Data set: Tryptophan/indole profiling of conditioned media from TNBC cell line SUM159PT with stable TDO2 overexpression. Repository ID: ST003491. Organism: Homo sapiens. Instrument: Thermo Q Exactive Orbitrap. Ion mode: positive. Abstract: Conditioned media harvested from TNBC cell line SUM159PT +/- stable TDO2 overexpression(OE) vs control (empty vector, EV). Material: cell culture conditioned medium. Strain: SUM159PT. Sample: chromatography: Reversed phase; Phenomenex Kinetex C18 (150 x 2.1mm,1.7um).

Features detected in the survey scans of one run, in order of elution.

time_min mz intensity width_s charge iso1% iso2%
3.87 461.813 7.1e4 1 - - -
3.87 257.927 6.3e4 6 - - -
3.88 266.937 2.2e5 8 - - -
3.88 281.913 1.3e5 7 - - -
3.88 102.066 8.9e4 17 - - -
3.88 209.120 6.1e4 9 - - -
3.88 153.033 5.9e4 4 - - -
3.88 86.096 5.5e4 9 - - -
3.88 182.993 1.0e5 2 - - -
3.88 256.915 7.5e4 9 - - -
3.88 242.883 7.4e4 3 - - -
3.88 128.070 6.5e4 2 - - -
3.88 100.112 4.9e4 3 - - -
3.89 211.004 4.6e4 4 - - -
3.89 133.033 2.4e5 5 - - -
3.89 96.961 2.0e5 7 - - -
3.89 189.980 1.2e5 12 - - -
3.89 69.045 9.8e4 9 - - -
3.89 103.955 7.6e4 12 - - -
3.89 194.985 5.9e4 2 - - -
3.89 68.495 5.2e4 3 - - -
3.91 84.057 4.5e5 13 - - -
3.91 197.013 4.2e4 3 - - -
3.92 79.018 5.1e4 5 - - -
3.92 175.953 3.7e4 4 - - -
3.92 223.973 3.7e4 3 - - -
3.92 111.023 2.6e5 19 - - -
3.92 142.967 6.8e4 4 - - -
3.92 136.022 5.7e4 10 - - -
3.92 199.020 3.9e4 6 - - -
3.93 139.050 1.1e5 19 - - -
3.93 165.067 6.8e4 11 - - -
3.93 308.857 4.7e4 7 - - -
3.94 138.495 1.0e5 11 - - -
3.94 183.985 9.6e4 6 - - -
3.94 124.544 5.2e4 6 - - -
3.94 91.505 5.3e5 1 - - -
3.94 173.030 5.0e5 22 - - -
3.94 154.984 3.4e5 7 - - -
3.94 234.956 1.8e5 25 - - -
3.94 113.517 1.5e5 5 - - -
3.94 158.993 8.2e4 4 - - -
3.94 102.030 7.8e4 3 - - -
3.94 100.112 5.4e4 3 - - -
3.94 193.978 5.2e4 4 - - -
3.94 172.038 4.7e4 13 - - -
3.95 194.117 4.1e4 2 - - -
3.95 118.050 3.7e4 2 - - -
3.96 91.505 5.5e5 3 - - -
3.96 132.102 1.7e5 11 - - -
3.96 111.017 1.3e5 2 - - -
3.96 102.509 1.3e5 7 - - -
3.96 102.037 7.9e4 10 - - -
3.96 182.993 7.8e4 2 - - -
3.96 182.978 6.8e4 4 - - -
3.96 191.978 5.6e4 11 - - -
3.96 211.135 4.1e4 2 - - -
3.96 197.001 3.6e4 5 - - -
3.97 102.128 3.9e5 19 - - -
3.97 173.956 7.7e4 3 - - -
3.97 275.959 4.0e4 5 - - -
3.97 242.022 3.8e4 3 - - -
3.97 159.983 3.6e4 2 - - -
3.97 141.014 3.1e4 2 - - -
3.98 98.984 3.2e5 26 - - -
3.98 72.937 1.8e5 4 - - -
3.98 144.043 1.1e5 18 - - -
3.98 149.953 1.0e5 8 - - -
3.98 182.976 8.3e4 16 - - -
3.98 346.009 4.7e4 3 - - -
3.98 156.984 4.3e4 2 - - -
3.99 111.025 1.0e5 4 - - -
3.99 113.968 6.2e4 5 - - -
3.99 173.078 4.9e4 5 - - -
3.99 87.509 4.3e4 3 - - -
3.99 194.117 4.0e4 2 - - -
3.99 144.066 3.7e4 3 - - -
4.00 83.068 4.2e4 2 - - -
4.00 83.070 4.0e4 1 - - -
4.01 110.016 6.2e5 6 - - -
4.01 91.504 3.9e5 2 - - -
4.01 96.515 5.0e4 6 - - -
4.01 113.007 4.7e4 2 - - -
4.01 116.962 4.2e4 15 - - -
4.01 142.123 3.9e4 2 - - -
4.01 391.284 3.6e4 5 - - -
4.01 99.513 5.8e5 2 - - -
4.01 238.462 4.1e4 4 - - -
4.01 89.011 4.1e4 5 - - -
4.02 88.509 5.6e5 5 - - -
4.02 83.063 3.0e5 1 - - -
4.02 98.516 1.1e5 2 - - -
4.02 161.050 5.0e4 8 - - -
4.02 170.980 3.9e4 2 - - -
4.02 252.120 3.0e4 4 - - -
4.02 221.976 2.8e4 2 - - -
4.02 154.984 3.2e5 12 - - -
4.02 94.546 3.2e5 5 - - -
4.02 185.115 2.9e5 20 - - -
4.02 194.096 2.1e5 14 - - -
